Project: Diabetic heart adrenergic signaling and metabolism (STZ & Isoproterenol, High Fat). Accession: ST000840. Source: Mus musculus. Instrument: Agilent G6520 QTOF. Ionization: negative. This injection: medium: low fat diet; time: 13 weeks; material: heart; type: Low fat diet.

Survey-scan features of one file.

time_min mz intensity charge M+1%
18.87 174.037 5.2e4 - -
18.87 130.048 1.1e4 1 9
18.92 606.062 3.6e4 1 22
18.92 628.043 5.2e3 - -
18.98 399.092 2.9e4 1 18
19.00 147.026 2.9e4 1 7
19.00 129.016 1.0e4 - -
19.07 117.016 7.0e3 - -
19.07 187.093 6.2e3 1 13
19.07 289.029 4.9e3 1 12
19.10 137.024 1.5e4 - -
19.10 314.959 8.2e3 1 20
19.12 275.016 5.4e4 1 10
19.12 135.026 1.7e4 - -
19.12 71.013 1.6e4 - -
19.12 308.986 5.6e3 1 14
19.12 349.015 4.2e3 - -
19.13 133.011 1.9e5 1 5
19.13 274.019 1.3e4 - -
19.13 279.029 8.3e3 1 6
19.15 115.001 6.9e4 1 5
19.17 119.027 7.9e3 - -
19.18 236.983 1.2e4 1 12
19.33 560.069 3.1e4 1 19
19.33 582.050 4.2e3 1 25
19.40 138.976 8.8e3 - -
19.40 243.023 6.8e3 1 10
19.42 229.007 5.8e4 - -
19.42 96.968 1.5e4 - -
19.42 384.959 8.3e3 1 14
19.42 459.023 8.2e3 1 12
19.42 270.961 5.3e3 - -
19.43 401.018 1.7e4 1 12
19.43 306.983 4.7e3 - -
19.46 192.984 5.6e3 - -
19.48 171.003 1.3e5 1 4
19.48 343.013 2.4e4 1 8
19.48 326.954 2.3e4 1 18
19.48 212.958 7.9e3 1 11
19.48 248.978 7.3e3 - -
19.50 386.924 4.3e3 1 15
19.55 265.037 1.5e4 - -
19.56 784.134 3.1e4 1 36
19.56 289.028 6.9e3 1 12
19.58 357.082 3.4e4 1 16
19.58 173.004 4.3e3 - -
19.60 259.017 4.3e4 1 8
19.61 229.007 5.3e4 1 7
19.61 210.997 6.0e3 - -
19.68 382.093 3.4e4 1 19
19.73 309.096 7.3e3 1 16
19.78 322.038 5.5e3 - -
19.80 709.098 5.0e3 1 35
19.83 323.023 4.1e4 1 11
19.83 306.069 1.2e4 1 15
19.83 304.055 7.9e3 - -
19.85 611.134 1.7e5 1 26
19.85 633.115 2.1e4 1 27
19.85 305.063 1.4e4 2 28
19.85 649.088 8.5e3 1 30
19.90 288.942 8.6e3 1 15
20.00 232.920 2.1e4 - -
20.00 208.930 5.0e3 1 11
20.01 172.954 9.8e3 - -
20.01 286.907 7.5e3 - -
20.18 368.031 1.9e4 1 15
20.18 384.004 7.2e3 1 16
20.19 502.002 1.9e4 1 22
20.19 715.088 1.1e4 1 27
20.19 404.007 8.9e3 1 15
20.19 134.045 7.2e3 - -
20.19 579.982 5.4e3 1 33
20.19 210.997 4.3e3 1 13
20.19 561.967 4.3e3 1 38
20.21 346.050 5.5e5 1 12
20.21 693.107 6.7e4 1 26
20.21 361.068 2.5e4 - -
20.21 424.026 1.9e4 1 20
20.21 406.011 9.8e3 1 18
20.21 708.124 6.7e3 1 15
20.21 731.062 4.4e3 1 29
20.24 558.055 3.0e4 1 17
20.26 466.006 1.4e4 1 13
20.26 503.991 8.7e3 1 21
20.26 481.980 4.8e3 1 14
20.28 444.025 4.8e4 1 14
20.28 563.978 6.2e3 - -
20.31 112.935 3.1e4 1 2
20.36 194.941 5.6e3 - -
20.39 176.933 1.0e4 - -
20.43 216.924 1.4e4 - -
20.43 198.915 9.6e3 - -
20.46 334.872 6.1e3 - -
20.51 254.909 9.2e3 - -
20.53 236.899 1.7e4 - -
20.56 296.866 7.7e3 - -
20.56 78.958 4.6e3 - -
20.61 174.943 1.3e4 - -
20.64 314.882 9.8e3 - -
20.66 374.841 4.7e3 1 17
20.92 294.876 7.5e3 - -
20.94 312.885 1.1e4 1 20
20.94 252.919 6.4e3 - -
20.94 372.851 4.4e3 1 17
20.96 234.909 1.7e4 - -
21.17 306.070 5.9e3 1 17
21.37 208.930 4.8e3 - -
21.42 232.920 2.4e4 - -
21.42 286.906 8.2e3 1 18
21.42 292.886 4.6e3 - -
21.47 233.919 4.4e3 - -
21.55 384.024 5.3e3 - -
21.57 272.877 1.5e4 1 23
21.57 350.853 4.5e3 1 36
21.59 362.044 5.6e4 1 15
21.59 384.026 5.4e3 - -
21.62 710.083 9.0e3 1 29
21.70 406.995 1.3e4 1 22
21.70 370.017 5.9e3 1 22
21.72 135.028 8.2e3 1 12
21.72 733.028 5.8e3 1 31
21.72 210.996 5.5e3 - -
21.74 580.961 5.8e3 1 36
21.75 717.054 1.9e4 1 29
21.75 445.003 5.5e3 - -
21.77 347.033 6.2e5 1 12
21.77 695.073 8.6e4 1 26
21.77 425.009 2.4e4 1 20
21.77 1043.113 6.5e3 1 49
21.79 502.985 2.2e4 1 23
21.79 384.987 1.3e4 - -
21.79 562.950 6.0e3 - -
21.80 369.014 3.9e4 - -
21.80 1065.093 4.6e3 - -
21.92 446.958 2.1e4 1 26
21.92 404.990 6.1e3 - -
21.94 134.891 1.5e4 - -
21.94 195.901 8.4e3 - -
21.94 136.889 5.6e3 - -
21.94 196.900 4.8e3 1 11
21.95 194.902 5.2e4 - -
21.95 272.878 2.7e4 - -
21.95 176.891 1.1e4 1 20
21.95 116.927 8.4e3 - -
21.97 350.854 6.6e3 - -
21.97 273.877 6.5e3 - -
22.15 289.062 5.9e4 1 12
22.15 271.051 5.1e4 1 12
22.15 405.064 5.6e3 - -
22.15 336.010 4.8e3 - -
22.15 155.043 4.2e3 1 10
22.18 298.064 9.1e4 1 11
22.18 662.144 2.1e4 1 30
22.18 330.568 7.8e3 2 25
22.18 358.028 6.1e3 1 19
22.30 286.906 6.3e3 1 17
22.32 232.919 2.0e4 - -
22.35 205.031 1.5e4 1 7
22.35 665.054 5.9e3 1 27
22.53 373.965 8.9e3 - -
22.57 191.015 2.1e5 1 7
22.57 173.002 5.8e3 - -
22.57 411.069 4.5e3 1 26
22.58 111.006 4.3e4 1 7
22.58 197.035 1.2e4 - -
22.60 294.987 3.3e4 1 15
22.62 372.963 4.4e4 - -
22.62 293.991 8.5e3 - -
22.62 450.939 7.6e3 - -
22.62 374.963 5.2e3 - -
22.67 371.967 1.1e4 - -
22.68 742.053 5.5e3 1 23
22.68 620.007 4.5e3 1 19
22.88 129.017 7.1e3 1 8
22.90 173.001 4.5e3 - -
24.34 447.995 8.8e3 1 15
24.36 426.014 7.7e4 1 15
25.07 462.058 1.1e5 1 17
25.07 230.525 3.1e4 2 19
25.07 484.039 1.6e4 1 19
25.07 308.501 1.5e4 2 30
25.07 208.531 6.4e3 - -
25.07 134.044 5.5e3 - -
25.07 290.491 4.6e3 2 30
25.09 260.508 8.3e3 2 25
25.09 522.022 6.6e3 1 24
25.10 292.885 6.4e3 - -
26.03 172.954 1.6e4 - -
26.06 154.944 1.2e4 - -
26.18 258.916 7.5e3 - -
26.21 336.892 6.0e3 1 29
26.25 136.934 4.3e3 - -
26.53 744.070 4.1e3 1 34
26.61 426.014 2.0e4 1 14
26.66 233.919 4.2e3 - -
26.68 232.920 2.5e4 - -
26.68 286.906 8.2e3 - -
26.74 208.930 5.6e3 - -
26.88 289.052 7.5e3 1 28
26.91 271.095 9.3e3 1 25
26.91 325.027 8.5e3 1 26
26.93 211.075 3.4e4 1 16
26.93 93.033 2.3e4 1 8
26.93 59.013 1.1e4 - -
26.94 565.262 1.0e4 1 31
27.03 248.969 5.1e3 - -
27.04 637.318 1.6e4 1 37
27.08 567.276 6.5e3 1 34
27.09 591.279 7.7e3 - -
27.11 285.093 1.4e4 1 27
27.14 617.295 5.6e3 1 39
27.16 593.292 1.6e4 1 31
27.16 643.307 1.4e4 1 38
27.22 619.307 3.0e4 1 34
27.26 265.143 1.1e4 1 12
27.29 227.196 4.3e3 - -
27.32 519.100 9.7e3 1 38
27.36 421.219 1.2e4 1 26
27.37 279.227 1.2e4 1 21
27.37 465.120 1.1e4 1 35
27.37 293.173 5.1e3 1 20
27.41 595.307 8.0e3 1 30
27.41 325.178 4.8e3 1 22
27.46 621.322 5.3e4 1 34
27.49 441.124 7.7e4 1 33
27.49 405.148 7.1e4 1 30
27.49 255.228 2.4e4 1 19
27.49 543.090 5.0e3 1 48
27.51 281.243 1.4e4 1 23
27.76 283.258 1.2e4 1 22
27.87 834.512 5.1e4 - -
27.87 515.141 6.9e3 1 48
27.90 623.337 5.8e3 1 34
27.92 885.531 1.5e4 1 52
27.95 713.172 4.7e3 - -
27.97 835.515 2.7e4 - -
28.00 923.487 4.5e3 1 51
28.02 863.538 8.2e3 - -
28.05 836.521 9.6e3 - -
28.10 861.532 4.8e4 1 52
28.44 599.220 1.5e4 1 49
28.45 635.196 4.7e4 1 47
28.53 864.555 5.1e3 - -
28.78 695.160 6.6e3 - -
28.78 331.261 5.5e3 1 26
28.83 889.552 7.8e3 - -
28.85 697.159 4.2e3 1 42
28.92 888.549 2.3e4 - -
28.97 887.547 4.5e4 - -
29.00 810.511 2.3e4 1 53
29.38 894.570 1.8e4 - -
29.65 895.572 1.0e4 - -
29.66 899.548 4.8e3 - -
29.79 793.294 5.9e3 1 63
29.79 831.268 4.8e3 1 55
29.79 830.270 4.8e3 - -
29.84 829.268 7.2e3 - -
29.91 763.496 3.1e4 - -
29.91 786.513 6.5e3 1 54
29.98 892.588 8.6e3 - -
30.01 762.493 6.4e4 - -
30.08 893.592 4.9e3 - -
30.39 788.508 4.7e4 - -
30.51 790.515 7.1e3 - -
30.57 789.511 2.4e4 - -
30.59 836.528 1.4e4 - -
30.76 837.531 7.5e3 - -
30.81 812.528 5.9e3 - -
31.32 863.547 4.9e3 - -
31.67 838.539 4.6e3 - -
31.69 821.555 8.9e3 - -
31.72 794.535 1.4e4 - -
31.78 699.482 5.0e3 - -
32.07 820.553 1.8e4 - -
32.10 739.494 5.4e3 - -
32.17 795.538 7.0e3 - -
32.22 796.532 4.9e3 - -
32.32 818.573 9.7e3 - -
32.33 738.491 1.1e4 - -
32.40 819.577 5.2e3 - -
32.65 746.497 8.0e4 1 48
32.80 765.511 1.1e4 - -
32.90 764.507 2.2e4 - -
33.03 772.513 4.4e4 - -
33.14 773.516 2.2e4 1 32
33.26 714.493 8.8e3 1 46
33.39 870.569 1.5e4 - -
33.41 776.515 5.7e3 - -
33.43 741.512 4.6e3 1 33
33.49 868.565 9.4e3 1 58
33.51 740.508 9.2e3 - -
33.59 871.571 7.5e3 - -
33.77 844.567 1.3e4 1 55
33.81 723.498 7.4e3 - -
34.01 722.497 1.4e4 - -
34.11 749.512 8.2e3 - -
